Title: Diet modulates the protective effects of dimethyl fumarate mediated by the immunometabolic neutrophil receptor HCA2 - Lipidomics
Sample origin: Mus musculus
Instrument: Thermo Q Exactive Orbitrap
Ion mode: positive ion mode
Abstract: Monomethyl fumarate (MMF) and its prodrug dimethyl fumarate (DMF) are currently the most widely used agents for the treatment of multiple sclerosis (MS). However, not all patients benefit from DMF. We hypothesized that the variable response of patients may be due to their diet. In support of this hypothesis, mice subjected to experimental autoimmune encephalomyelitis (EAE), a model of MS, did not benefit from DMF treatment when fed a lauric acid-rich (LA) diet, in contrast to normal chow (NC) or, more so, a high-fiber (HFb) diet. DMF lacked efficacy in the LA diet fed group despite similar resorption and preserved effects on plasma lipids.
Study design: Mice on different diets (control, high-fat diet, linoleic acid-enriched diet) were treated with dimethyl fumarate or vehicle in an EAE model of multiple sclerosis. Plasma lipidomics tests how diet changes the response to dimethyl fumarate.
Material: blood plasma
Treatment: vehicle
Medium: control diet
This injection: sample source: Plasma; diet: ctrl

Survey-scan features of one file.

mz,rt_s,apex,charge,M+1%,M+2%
1499.174,575,5.7e6,1,106,-
751.599,575,5.1e6,-,-,-
1662.152,575,4.8e6,1,123,-
1616.161,575,4.5e6,-,-,-
1645.116,575,4.2e6,1,126,-
341.304,575,3.8e6,-,-,-
785.685,575,1.9e6,-,-,-
1504.130,575,1.7e6,1,67,-
2529.733,575,1.5e6,-,-,-
1079.463,575,8.4e5,-,-,-
1618.176,578,9.4e6,1,90,66
1695.137,578,8.5e6,1,101,80
1530.145,578,6.8e6,1,107,-
1576.165,578,5.8e6,1,93,54
860.618,578,5.7e6,1,47,16
1796.096,578,5.3e6,1,98,64
1602.182,578,4.0e6,1,76,-
1693.123,578,3.8e6,1,114,-
1555.150,578,2.1e6,-,-,-
1495.148,578,1.8e6,1,83,-
1601.169,578,1.6e6,-,-,-
1634.128,578,1.4e6,-,-,-
742.538,582,1.2e7,1,43,13
1551.152,582,8.9e6,1,51,24
601.519,582,5.7e6,1,38,-
1520.185,582,5.1e6,-,-,-
1556.164,582,4.8e6,1,96,60
1635.078,582,3.6e6,-,-,-
1527.114,582,2.7e6,-,-,-
716.558,582,1.9e6,-,-,-
1819.085,582,1.4e6,-,-,-
1575.151,582,1.3e6,-,-,-
1525.192,582,1.3e6,1,109,-
1653.122,582,1.1e6,1,144,-
607.510,582,1.0e6,-,-,-
830.565,585,7.8e6,-,-,-
931.524,585,2.2e6,1,60,-
632.523,585,1.4e6,-,-,-
774.544,588,7.6e6,1,55,-
788.557,588,5.2e6,1,52,-
692.558,588,2.2e6,1,57,-
822.541,588,1.6e6,-,-,-
840.589,588,1.2e6,-,-,-
1685.144,588,1.2e6,-,-,-
743.609,588,1.2e6,-,-,-
633.529,588,1.0e6,-,-,-
769.554,588,9.7e5,-,-,-
1716.109,588,7.8e5,1,142,-
1101.979,588,5.2e5,-,-,-
863.564,591,8.5e6,1,45,15
1580.165,591,5.1e6,1,94,59
874.555,591,3.5e6,1,44,-
1606.179,591,3.3e6,1,74,-
814.573,591,3.3e6,1,47,-
1648.145,591,2.8e6,-,-,-
1659.144,591,2.5e6,1,105,56
1669.122,591,1.9e6,1,84,-
1683.143,591,1.5e6,-,-,-
1681.120,591,1.3e6,-,-,-
1743.143,591,1.3e6,-,-,-
1035.435,591,7.0e5,-,-,-
1198.361,591,6.2e5,-,-,-
780.552,594,1.2e7,1,44,-
885.546,594,6.7e6,1,76,-
829.618,594,4.4e6,1,53,18
844.583,594,3.3e6,1,46,-
907.529,594,2.4e6,1,51,-
812.546,594,1.6e6,1,81,-
828.550,594,1.3e6,1,55,-
1704.111,594,8.0e5,-,-,-
570.547,598,8.5e6,1,42,-
1469.013,598,4.2e6,1,104,56
844.622,598,2.9e6,1,54,-
1438.043,598,2.5e6,1,78,-
663.501,598,2.5e6,-,-,-
1482.018,598,2.5e6,-,-,-
1495.027,598,1.8e6,1,86,54
733.551,598,1.8e6,-,-,-
667.447,598,1.6e6,-,-,-
843.583,598,1.3e6,-,-,-
1067.952,598,6.9e5,-,-,-
1090.721,598,5.8e5,-,-,-
1067.704,598,4.7e5,-,-,-
723.510,601,1.2e7,-,-,-
1370.958,601,8.3e6,1,95,-
721.507,601,7.0e6,-,-,-
722.503,601,6.3e6,-,-,-
682.539,601,5.9e6,1,43,-
687.495,601,5.8e6,1,42,-
651.535,601,5.3e6,1,42,-
701.409,601,4.9e6,1,48,-
751.547,601,4.5e6,-,-,-
726.463,601,4.2e6,1,46,-
439.203,601,4.2e6,-,-,-
867.585,601,2.9e6,1,52,-
609.524,601,2.4e6,-,-,-
1442.999,601,2.1e6,1,91,39
665.514,601,1.8e6,1,50,-
1046.193,601,8.7e5,-,-,-
850.558,601,8.6e5,-,-,-
1024.430,601,7.1e5,-,-,-
1069.210,601,6.9e5,-,-,-
1457.012,604,5.5e6,1,79,-
1435.032,604,2.1e6,1,90,-
886.631,604,1.1e6,-,-,-
848.537,604,1.1e6,1,73,-
776.556,604,1.0e6,-,-,-
1002.166,604,7.3e5,-,-,-
1034.934,604,5.8e5,-,-,-
1056.945,604,5.4e5,2,137,-
862.555,607,6.8e6,-,-,-
764.558,607,3.9e6,1,52,-
772.528,607,2.4e6,-,-,-
859.564,607,1.1e6,-,-,-
718.575,611,6.3e6,1,46,11
1544.165,611,6.0e6,1,87,-
1540.171,611,4.4e6,1,96,55
1567.184,611,4.1e6,-,-,-
1582.182,611,3.6e6,-,-,-
1557.170,611,3.4e6,-,-,-
810.539,611,3.3e6,-,-,-
821.586,611,2.7e6,-,-,-
1553.177,611,2.1e6,-,-,-
1584.182,611,2.0e6,-,-,-
900.570,611,1.6e6,1,62,-
1547.179,611,8.9e5,-,-,-
991.664,611,5.3e5,-,-,-
833.653,614,1.3e6,-,-,-
740.558,614,1.1e6,-,-,-
1013.424,614,6.3e5,-,-,-
1606.181,617,1.2e7,1,106,49
750.544,617,9.2e6,-,-,-
872.555,617,5.8e6,1,56,-
924.570,621,6.9e6,1,47,-
1644.193,621,6.8e6,1,99,52
1628.195,621,5.8e6,-,-,-
1602.181,621,5.1e6,1,78,65
1640.162,621,4.8e6,-,-,-
1642.169,621,4.6e6,1,52,-
1666.174,621,2.8e6,1,91,-
1585.133,621,2.7e6,-,-,-
1589.178,621,1.7e6,-,-,-
820.621,624,1.0e7,1,49,-
1592.155,624,9.6e6,1,61,-
906.605,624,7.2e6,1,49,-
1578.183,624,5.8e6,1,97,-
1223.362,624,2.4e6,-,-,-
889.576,624,2.2e6,-,-,-
1625.157,624,1.5e6,1,57,-
1659.137,624,1.4e6,-,-,-
1046.945,624,1.1e6,-,-,-
1637.154,624,1.1e6,-,-,-
1516.126,628,1.0e7,1,102,62
1616.663,628,3.1e6,-,-,-
1661.156,628,2.9e6,1,56,-
1586.135,632,8.7e6,1,93,37
1959.943,632,6.8e6,1,57,-
843.584,632,6.7e6,1,54,35
828.610,632,5.5e6,-,-,-
1579.652,632,5.0e6,2,137,-
1504.167,632,4.5e6,1,72,55
700.526,632,3.6e6,-,-,-
1428.854,632,3.5e6,1,92,-
1949.454,632,3.5e6,-,-,-
1947.434,632,3.2e6,-,-,-
1568.663,632,2.9e6,1,77,-
1529.638,632,2.8e6,-,-,-
1947.943,632,2.8e6,-,-,-
1528.163,632,2.2e6,-,-,-
826.556,632,2.2e6,-,-,-
2335.724,632,1.8e6,-,-,-
1649.161,632,1.4e6,-,-,-
2349.722,632,1.3e6,-,-,-
1920.934,632,9.3e5,-,-,-
1532.156,635,1.2e7,1,50,-
1909.926,635,4.0e6,-,-,-
2327.732,635,3.7e6,1,103,109
1957.935,635,2.9e6,1,100,-
1610.133,635,2.6e6,1,149,-
1541.140,635,1.3e6,-,-,-
1558.181,639,4.9e6,-,-,-
726.543,639,4.5e6,-,-,-
760.698,639,4.4e6,-,-,-
1556.658,639,3.4e6,-,-,-
1934.934,639,3.1e6,-,-,-
798.545,639,2.8e6,1,40,-
1164.361,639,2.3e6,-,-,-
1576.143,639,2.3e6,-,-,-
1557.163,642,2.3e6,-,-,-
824.615,642,2.1e6,-,-,-
1578.149,642,1.8e6,-,-,-
1971.946,642,1.3e6,-,-,-
1997.958,646,7.0e6,-,-,-
1480.886,646,5.5e6,1,95,-
1582.178,646,3.8e6,-,-,-
2377.737,646,3.5e6,1,158,-
2427.762,649,1.1e7,1,113,-
1602.145,649,1.1e7,1,114,66
2011.972,649,7.4e6,-,-,-
2405.777,649,7.0e6,1,80,43
